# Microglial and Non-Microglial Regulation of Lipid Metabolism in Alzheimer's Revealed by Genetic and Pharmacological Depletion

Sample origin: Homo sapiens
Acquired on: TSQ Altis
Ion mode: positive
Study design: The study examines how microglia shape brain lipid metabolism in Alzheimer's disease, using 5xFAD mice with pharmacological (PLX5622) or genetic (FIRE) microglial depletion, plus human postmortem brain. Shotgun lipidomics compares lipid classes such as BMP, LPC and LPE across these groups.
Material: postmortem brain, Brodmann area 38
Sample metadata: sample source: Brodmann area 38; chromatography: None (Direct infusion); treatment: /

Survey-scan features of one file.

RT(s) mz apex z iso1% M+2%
360 649.3 5.0e5 - - -
360 750.5 4.6e5 - - -
360 704.4 4.2e5 - - -
360 617.5 4.0e5 - - -
360 673.6 3.4e5 - - -
360 872.5 3.3e5 - - -
360 668.3 2.9e5 - - -
360 648.3 2.7e5 - - -
361 808.2 6.4e5 - - -
361 636.2 3.9e5 - - -
361 642.8 3.5e5 - - -
361 703.0 3.4e5 - - -
361 656.3 3.3e5 - - -
361 745.0 3.2e5 - - -
362 692.2 5.9e5 - - -
362 629.4 4.4e5 - - -
362 717.9 4.3e5 - - -
362 688.7 4.0e5 1 63 -
362 616.5 3.8e5 - - -
362 652.0 4.2e5 - - -
362 828.8 3.0e5 - - -
362 858.6 3.0e5 - - -
362 684.7 2.9e5 - - -
362 726.1 2.8e5 - - -
363 710.1 4.8e5 - - -
363 844.7 3.9e5 1 63 -
363 659.5 3.8e5 - - -
363 868.6 3.2e5 1 85 -
363 698.2 3.0e5 - - -
363 963.7 2.7e5 - - -
364 708.6 6.5e5 - - -
364 674.6 5.9e5 - - -
364 634.8 3.5e5 - - -
364 624.7 2.9e5 - - -
365 727.5 6.4e5 1 73 -
365 626.5 3.1e5 - - -
366 638.9 4.7e5 - - -
366 653.7 4.7e5 - - -
366 703.7 4.0e5 - - -
366 700.2 2.9e5 - - -
366 618.4 2.8e5 - - -
366 733.0 3.9e5 - - -
366 748.0 3.6e5 - - -
366 655.2 3.3e5 - - -
366 720.6 3.3e5 - - -
366 717.5 3.0e5 - - -
366 825.8 2.9e5 - - -
366 864.7 2.9e5 - - -
367 664.6 3.9e5 - - -
367 922.6 3.6e5 - - -
367 632.8 3.2e5 - - -
367 864.3 2.9e5 - - -
368 645.3 4.3e5 - - -
368 686.1 3.1e5 - - -
369 620.7 4.0e5 - - -
369 615.4 3.9e5 - - -
369 824.8 3.4e5 - - -
369 614.5 3.1e5 - - -
369 890.1 2.8e5 - - -
370 746.6 7.6e5 - - -
370 836.8 3.4e5 - - -
370 745.6 3.2e5 - - -
370 748.7 3.1e5 - - -
370 825.2 2.9e5 - - -
370 941.1 2.9e5 - - -
370 743.6 4.0e5 - - -
370 630.8 3.9e5 - - -
370 664.2 3.6e5 - - -
370 707.4 3.4e5 - - -
370 623.6 2.8e5 - - -
370 619.6 2.8e5 - - -
370 870.7 2.7e5 - - -
371 899.4 3.0e5 - - -
371 698.6 3.0e5 - - -
371 676.1 2.7e5 - - -
372 651.5 8.0e5 - - -
372 724.9 4.8e5 - - -
372 605.0 3.8e5 - - -
372 635.7 3.7e5 - - -
372 715.1 3.1e5 - - -
372 914.7 3.0e5 - - -
372 865.4 2.8e5 - - -
372 959.6 2.7e5 - - -
373 904.7 2.7e5 - - -
374 772.6 5.4e5 - - -
374 663.0 3.1e5 - - -
374 625.2 4.4e5 - - -
374 714.5 3.6e5 - - -
374 878.2 3.4e5 - - -
374 661.6 3.4e5 - - -
374 823.0 3.2e5 - - -
374 827.4 3.1e5 - - -
374 644.8 3.0e5 - - -
374 624.1 2.9e5 - - -
374 686.6 2.8e5 - - -
375 806.0 4.5e5 - - -
375 601.2 4.3e5 - - -
375 705.4 4.2e5 - - -
375 622.3 3.7e5 - - -
375 840.1 3.1e5 - - -
375 690.7 3.1e5 - - -
375 633.8 3.0e5 - - -
375 606.4 2.8e5 - - -
375 900.5 2.8e5 - - -
376 732.5 4.9e5 - - -
376 676.4 4.8e5 - - -
376 647.8 4.1e5 - - -
376 678.6 3.7e5 - - -
376 677.1 3.3e5 - - -
376 909.4 3.1e5 - - -
376 859.1 2.9e5 - - -
377 702.8 3.7e5 - - -
377 657.0 3.3e5 - - -
377 924.3 2.9e5 - - -
378 664.4 4.9e5 - - -
378 637.5 4.1e5 - - -
378 829.7 3.7e5 - - -
378 655.5 3.0e5 - - -
378 898.7 3.0e5 - - -
378 626.1 3.7e5 - - -
378 640.7 3.7e5 - - -
378 635.4 3.2e5 - - -
378 625.0 3.1e5 - - -
378 646.4 3.0e5 - - -
379 665.0 4.6e5 - - -
379 828.6 4.2e5 - - -
379 673.1 3.9e5 - - -
379 703.4 3.5e5 - - -
379 658.0 3.2e5 - - -
379 656.1 3.2e5 - - -
379 663.6 3.2e5 - - -
380 685.4 4.3e5 - - -
380 621.0 4.1e5 - - -
380 714.0 3.8e5 - - -
380 728.3 3.1e5 - - -
380 611.0 3.0e5 - - -
382 779.9 7.7e5 - - -
382 633.4 3.1e5 - - -
382 674.6 6.1e5 - - -
382 642.9 4.0e5 - - -
382 639.4 3.1e5 - - -
382 623.2 2.9e5 - - -
382 668.5 2.8e5 - - -
383 746.7 4.8e5 - - -
383 686.4 3.9e5 - - -
383 691.1 3.9e5 - - -
383 604.5 2.8e5 - - -
384 625.7 4.2e5 - - -
385 778.5 5.5e5 - - -
385 732.0 3.9e5 - - -
385 608.4 3.3e5 - - -
385 619.0 3.3e5 - - -
385 647.7 2.9e5 - - -
386 651.0 6.9e5 - - -
386 723.9 6.5e5 1 58 -
386 752.9 5.2e5 - - -
386 652.4 4.1e5 - - -
386 718.2 3.8e5 - - -
386 727.6 3.5e5 - - -
386 688.5 3.1e5 - - -
386 938.3 3.0e5 1 66 -
386 936.9 2.8e5 1 68 -
386 715.4 3.0e5 - - -
386 967.1 2.9e5 - - -
386 602.3 2.9e5 - - -
387 684.9 4.3e5 - - -
387 616.7 3.6e5 - - -
387 830.3 3.2e5 - - -
387 913.4 2.8e5 - - -
388 779.3 7.4e5 - - -
388 634.6 4.8e5 - - -
388 750.3 4.0e5 - - -
388 728.6 3.5e5 - - -
388 678.2 3.1e5 - - -
388 706.1 3.0e5 - - -
388 619.5 2.9e5 - - -
389 710.0 4.9e5 - - -
389 676.0 3.7e5 - - -
389 673.6 3.2e5 - - -
389 856.0 2.8e5 - - -
390 704.7 3.1e5 - - -
390 853.3 2.9e5 - - -
390 810.1 4.4e5 - - -
390 733.3 3.4e5 - - -
390 617.5 2.8e5 - - -
391 747.0 4.9e5 - - -
391 751.1 3.6e5 - - -
391 915.5 3.3e5 1 80 -
391 865.6 3.2e5 - - -
391 612.8 3.1e5 - - -
391 667.7 2.9e5 - - -
392 674.6 6.2e5 - - -
392 748.4 5.3e5 - - -
392 714.2 4.3e5 - - -
393 732.4 5.0e5 - - -
393 728.7 4.0e5 - - -
393 698.4 3.7e5 - - -
393 860.2 3.6e5 - - -
394 722.1 3.9e5 - - -
394 689.7 3.6e5 - - -
